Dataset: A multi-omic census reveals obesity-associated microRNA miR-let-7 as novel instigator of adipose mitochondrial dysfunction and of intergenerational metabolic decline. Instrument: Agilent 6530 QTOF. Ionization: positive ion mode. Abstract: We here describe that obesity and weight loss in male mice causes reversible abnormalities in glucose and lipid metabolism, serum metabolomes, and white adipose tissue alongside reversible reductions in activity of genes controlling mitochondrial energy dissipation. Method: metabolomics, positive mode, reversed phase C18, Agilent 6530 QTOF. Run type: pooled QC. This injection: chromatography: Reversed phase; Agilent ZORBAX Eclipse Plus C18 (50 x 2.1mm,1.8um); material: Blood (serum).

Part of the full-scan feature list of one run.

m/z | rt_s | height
245.002 | 122 | 8.9e2
445.086 | 122 | 8.7e2
88.981 | 122 | 6.0e2
200.000 | 123 | 2.6e3
87.045 | 123 | 2.0e3
247.045 | 123 | 1.1e3
59.059 | 123 | 1.1e3
92.517 | 123 | 8.4e2
217.106 | 123 | 7.1e2
694.137 | 123 | 6.8e2
289.068 | 123 | 2.2e3
311.050 | 123 | 1.5e3
201.001 | 123 | 1.0e3
140.961 | 123 | 8.7e2
91.505 | 123 | 6.9e2
327.021 | 123 | 6.2e2
322.051 | 123 | 1.8e3
149.985 | 123 | 8.1e2
144.063 | 124 | 1.1e3
197.997 | 124 | 8.6e2
574.161 | 124 | 1.8e3
116.070 | 124 | 1.2e3
119.088 | 124 | 7.9e2
223.992 | 124 | 7.7e2
117.056 | 124 | 6.6e2
369.018 | 124 | 1.1e3
135.001 | 124 | 9.1e2
157.044 | 124 | 6.9e2
277.147 | 125 | 1.2e3
139.965 | 126 | 1.2e3
178.123 | 126 | 1.1e3
130.967 | 126 | 7.1e2
122.141 | 126 | 7.0e2
280.994 | 126 | 6.4e2
154.970 | 128 | 1.4e3
223.988 | 128 | 1.4e3
138.965 | 128 | 7.8e2
257.968 | 128 | 6.4e2
193.934 | 128 | 6.4e2
195.993 | 129 | 1.1e3
151.034 | 129 | 1.0e3
146.074 | 129 | 8.6e2
143.959 | 129 | 7.4e2
234.950 | 129 | 6.8e2
326.088 | 129 | 1.1e3
239.104 | 129 | 6.2e2
173.959 | 129 | 5.9e2
128.071 | 130 | 9.9e2
241.022 | 130 | 8.0e2
215.014 | 130 | 6.2e2
203.052 | 130 | 1.8e3
159.966 | 130 | 8.1e2
132.003 | 130 | 7.7e2
60.049 | 130 | 6.9e2
160.105 | 130 | 6.4e2
107.087 | 130 | 5.8e2
216.044 | 130 | 1.7e3
130.046 | 130 | 1.5e3
188.049 | 130 | 1.1e3
183.990 | 130 | 1.1e3
199.999 | 130 | 9.0e2
149.987 | 130 | 8.3e2
441.296 | 130 | 7.6e2
130.083 | 130 | 6.9e2
266.025 | 130 | 6.6e2
149.019 | 131 | 2.9e3
233.057 | 131 | 1.4e3
189.009 | 131 | 1.3e3
188.052 | 131 | 1.3e3
221.025 | 131 | 8.4e2
175.115 | 131 | 7.6e2
69.034 | 131 | 7.3e2
225.000 | 131 | 9.1e2
168.061 | 131 | 7.9e2
173.030 | 131 | 6.8e2
183.091 | 131 | 6.1e2
159.062 | 131 | 1.3e3
144.034 | 131 | 1.2e3
85.029 | 131 | 1.1e3
108.960 | 131 | 7.6e2
193.927 | 131 | 6.6e2
184.026 | 131 | 5.8e2
139.965 | 133 | 1.4e3
240.122 | 133 | 1.4e3
156.042 | 133 | 8.9e2
178.121 | 134 | 1.5e3
260.151 | 134 | 1.0e3
146.074 | 134 | 1.0e3
143.993 | 134 | 7.5e2
142.963 | 134 | 1.1e3
207.984 | 134 | 1.1e3
183.987 | 134 | 1.0e3
129.054 | 134 | 7.5e2
694.139 | 134 | 7.4e2
133.927 | 134 | 7.2e2
174.034 | 134 | 7.0e2
184.986 | 134 | 1.1e3
115.527 | 135 | 8.9e2
130.969 | 135 | 8.5e2
181.991 | 135 | 1.0e3
944.987 | 135 | 9.3e2
200.995 | 135 | 7.7e2
464.081 | 135 | 2.7e3
243.134 | 135 | 2.3e3
147.078 | 135 | 1.5e3
117.091 | 135 | 1.2e3
146.079 | 135 | 1.0e3
157.085 | 135 | 1.0e3
235.093 | 135 | 8.0e2
100.158 | 135 | 6.6e2
154.970 | 137 | 1.5e3
197.999 | 137 | 9.8e2
180.991 | 137 | 9.0e2
173.077 | 137 | 7.4e2
172.098 | 137 | 7.4e2
339.158 | 137 | 7.3e2
206.043 | 137 | 6.9e2
106.049 | 137 | 6.4e2
184.060 | 137 | 1.5e3
130.526 | 137 | 9.9e2
441.291 | 137 | 8.1e2
175.117 | 137 | 8.0e2
123.053 | 137 | 7.7e2
694.147 | 137 | 7.3e2
263.075 | 137 | 2.1e3
139.964 | 137 | 1.3e3
107.090 | 137 | 5.9e2
90.011 | 138 | 6.8e2
122.141 | 138 | 6.5e2
160.963 | 138 | 6.4e2
145.049 | 138 | 1.9e3
144.100 | 138 | 1.4e3
60.051 | 138 | 6.3e2
147.109 | 138 | 8.4e2
88.510 | 138 | 8.3e2
224.128 | 139 | 1.4e3
190.047 | 139 | 8.6e2
199.998 | 139 | 1.4e3
175.020 | 139 | 1.3e3
157.003 | 139 | 6.6e2
252.149 | 139 | 5.9e2
233.060 | 139 | 2.6e3
243.015 | 139 | 1.1e3
188.050 | 140 | 2.6e3
216.045 | 140 | 2.2e3
195.995 | 140 | 1.4e3
241.024 | 140 | 1.1e3
146.071 | 140 | 9.1e2
198.079 | 140 | 7.6e2
245.008 | 140 | 6.6e2
149.018 | 140 | 2.6e3
113.964 | 140 | 1.3e3
152.026 | 140 | 1.1e3
464.077 | 140 | 1.1e3
142.054 | 140 | 8.1e2
176.093 | 140 | 7.6e2
189.004 | 140 | 6.7e2
262.165 | 140 | 1.0e3
184.989 | 140 | 1.0e3
419.315 | 141 | 1.2e3
182.079 | 141 | 6.4e2
223.989 | 141 | 1.5e3
139.967 | 141 | 1.1e3
349.111 | 141 | 1.0e3
160.076 | 142 | 2.1e3
147.074 | 142 | 1.0e3
302.163 | 142 | 6.0e2
203.052 | 142 | 1.6e3
156.044 | 142 | 1.4e3
61.039 | 142 | 1.3e3
60.047 | 142 | 9.3e2
123.056 | 142 | 8.3e2
140.961 | 143 | 1.0e3
716.122 | 143 | 8.5e2
265.023 | 143 | 6.0e2
464.082 | 143 | 5.8e2
181.989 | 143 | 1.1e3
110.060 | 143 | 7.0e2
174.956 | 144 | 1.2e3
90.008 | 144 | 9.5e2
156.972 | 144 | 7.8e2
230.098 | 144 | 1.7e3
194.117 | 144 | 1.3e3
184.985 | 144 | 1.1e3
181.987 | 144 | 1.1e3
98.077 | 144 | 7.8e2
167.013 | 144 | 2.1e3
109.075 | 144 | 9.1e2
119.089 | 144 | 6.8e2
197.997 | 144 | 6.8e2
241.154 | 145 | 1.5e3
138.967 | 145 | 7.8e2
137.050 | 145 | 7.6e2
183.990 | 145 | 9.2e2
182.084 | 145 | 8.8e2
143.130 | 145 | 8.1e2
268.103 | 145 | 6.8e2
156.046 | 145 | 1.3e3
159.002 | 146 | 1.8e3
131.068 | 146 | 1.0e3
194.983 | 146 | 7.9e2
106.049 | 146 | 6.3e2
155.971 | 146 | 6.3e2
469.106 | 146 | 1.6e3
90.008 | 146 | 1.2e3
199.991 | 146 | 8.0e2
72.081 | 146 | 7.6e2
89.008 | 146 | 6.9e2
168.062 | 146 | 1.3e3
128.070 | 146 | 1.0e3
159.972 | 146 | 8.8e2
240.033 | 146 | 5.9e2
146.077 | 147 | 1.1e3
108.962 | 147 | 7.0e2
142.960 | 147 | 1.3e3
139.967 | 147 | 1.3e3
183.101 | 147 | 1.1e3
127.040 | 147 | 9.7e2
142.054 | 147 | 8.5e2
389.132 | 147 | 8.3e2
209.038 | 148 | 2.1e3
218.993 | 148 | 1.7e3
130.045 | 148 | 1.2e3
85.029 | 148 | 7.3e2
120.069 | 148 | 6.7e2
290.155 | 148 | 5.9e2
87.044 | 148 | 1.8e3
235.044 | 148 | 1.5e3
45.035 | 149 | 1.4e3
95.026 | 149 | 9.5e2
140.960 | 149 | 9.2e2
193.928 | 149 | 7.0e2
46.065 | 149 | 7.0e2
171.991 | 149 | 6.2e2
130.084 | 149 | 5.8e2
196.154 | 151 | 8.8e2
132.002 | 151 | 6.8e2
169.047 | 151 | 1.5e3
149.987 | 151 | 1.0e3
102.126 | 151 | 8.6e2
197.996 | 151 | 7.9e2
190.056 | 151 | 6.3e2
90.508 | 152 | 1.5e3
139.963 | 152 | 1.3e3
61.038 | 152 | 8.4e2
142.057 | 152 | 8.1e2
257.970 | 152 | 7.0e2
230.100 | 152 | 1.0e3
143.960 | 152 | 7.5e2
249.143 | 152 | 1.8e3
82.022 | 152 | 7.0e2
84.960 | 153 | 1.6e3
193.931 | 153 | 7.0e2
224.988 | 153 | 5.9e2
151.034 | 153 | 1.2e3
60.046 | 153 | 1.2e3
156.041 | 153 | 1.1e3
104.107 | 153 | 6.9e2
204.125 | 153 | 5.9e2
152.024 | 153 | 8.0e2
91.505 | 153 | 7.6e2
151.036 | 154 | 1.3e3
180.989 | 154 | 1.2e3
199.990 | 154 | 7.2e2
110.057 | 154 | 6.8e2
171.996 | 154 | 6.4e2
202.107 | 154 | 6.0e2
110.010 | 154 | 1.8e3
193.926 | 154 | 7.5e2
203.054 | 154 | 1.0e3
137.964 | 154 | 7.7e2
223.991 | 155 | 1.3e3
159.971 | 155 | 8.8e2
236.938 | 155 | 7.9e2
136.053 | 155 | 2.3e3
146.073 | 155 | 1.1e3
944.994 | 155 | 9.0e2
122.142 | 155 | 6.1e2
186.074 | 155 | 1.0e3
123.057 | 155 | 6.0e2
154.969 | 156 | 1.9e3
159.006 | 156 | 1.6e3
184.986 | 156 | 1.6e3
156.970 | 156 | 9.4e2
100.156 | 156 | 7.5e2
263.077 | 156 | 2.2e3
174.956 | 156 | 9.9e2
56.943 | 156 | 6.5e2
174.034 | 157 | 6.1e2
111.017 | 157 | 5.9e2
61.065 | 157 | 2.2e3
139.964 | 157 | 1.6e3
102.090 | 157 | 1.3e3
60.048 | 157 | 9.3e2
82.024 | 157 | 7.1e2
277.025 | 159 | 1.0e3
193.931 | 159 | 8.4e2
148.077 | 159 | 5.9e2
221.092 | 160 | 1.5e3
159.066 | 160 | 1.5e3
199.082 | 160 | 8.8e2
133.059 | 160 | 8.3e2
143.960 | 160 | 7.5e2
158.107 | 160 | 6.8e2
327.192 | 160 | 1.3e3
117.056 | 160 | 9.3e2
142.089 | 160 | 7.3e2
217.106 | 160 | 6.4e2
202.026 | 160 | 6.0e2
595.410 | 160 | 5.9e2
98.984 | 160 | 2.1e3
181.989 | 160 | 1.3e3
694.141 | 160 | 8.9e2
136.058 | 161 | 9.5e2
257.972 | 161 | 7.0e2
123.055 | 161 | 8.3e2
142.055 | 162 | 1.2e3
239.023 | 162 | 9.2e2
130.526 | 162 | 7.0e2
130.044 | 162 | 1.1e3
115.065 | 162 | 7.3e2
201.002 | 162 | 7.0e2
140.070 | 162 | 1.2e3
230.101 | 163 | 9.4e2
119.088 | 163 | 5.9e2
109.945 | 163 | 5.8e2
159.004 | 163 | 1.6e3
127.041 | 163 | 1.2e3
68.993 | 163 | 1.0e3
154.972 | 164 | 1.5e3
197.999 | 164 | 9.8e2
196.140 | 164 | 7.3e2
247.945 | 164 | 6.5e2
180.988 | 164 | 1.0e3
223.987 | 164 | 1.5e3
156.047 | 164 | 8.2e2
116.071 | 164 | 8.1e2
102.091 | 165 | 9.3e2
148.098 | 165 | 8.4e2
143.128 | 165 | 7.7e2
91.506 | 165 | 1.1e3
236.941 | 165 | 7.7e2
113.961 | 165 | 7.2e2
152.033 | 165 | 5.8e2
100.157 | 165 | 6.8e2
186.975 | 165 | 6.6e2
159.967 | 166 | 1.3e3
140.962 | 166 | 1.3e3
197.994 | 166 | 8.2e2
156.041 | 166 | 9.2e2
156.974 | 166 | 6.5e2
419.319 | 167 | 9.5e2
290.158 | 167 | 9.0e2
226.104 | 167 | 6.0e2
61.038 | 167 | 1.1e3
204.119 | 167 | 7.4e2
193.929 | 167 | 6.6e2
122.964 | 167 | 2.1e3
143.959 | 167 | 9.3e2
167.013 | 168 | 1.9e3
178.117 | 168 | 1.5e3
180.992 | 168 | 1.2e3
171.992 | 168 | 7.1e2
199.989 | 168 | 6.6e2
144.035 | 168 | 1.2e3
223.107 | 168 | 1.0e3
68.995 | 168 | 8.8e2
89.008 | 168 | 6.0e2
109.076 | 169 | 9.5e2
185.035 | 169 | 6.3e2
208.942 | 169 | 6.1e2
146.076 | 169 | 1.1e3
90.007 | 169 | 7.9e2
138.964 | 169 | 6.5e2
194.117 | 169 | 1.2e3
170.996 | 169 | 8.6e2
203.014 | 170 | 1.5e3
203.048 | 170 | 1.2e3
151.094 | 170 | 1.0e3
227.996 | 170 | 2.8e3
87.045 | 170 | 1.1e3
183.102 | 170 | 8.3e2
100.157 | 170 | 7.7e2
441.296 | 170 | 7.5e2
236.936 | 170 | 6.9e2
115.041 | 170 | 2.4e3
60.046 | 170 | 7.5e2
106.516 | 170 | 6.2e2
109.945 | 170 | 6.0e2
340.159 | 171 | 1.7e3
245.150 | 171 | 8.2e2
694.139 | 171 | 8.1e2
161.081 | 171 | 1.4e3
99.045 | 171 | 1.1e3
204.122 | 171 | 8.0e2
130.082 | 172 | 8.3e2
186.977 | 172 | 7.5e2
212.008 | 172 | 7.3e2
186.075 | 172 | 1.3e3
99.043 | 172 | 9.2e2
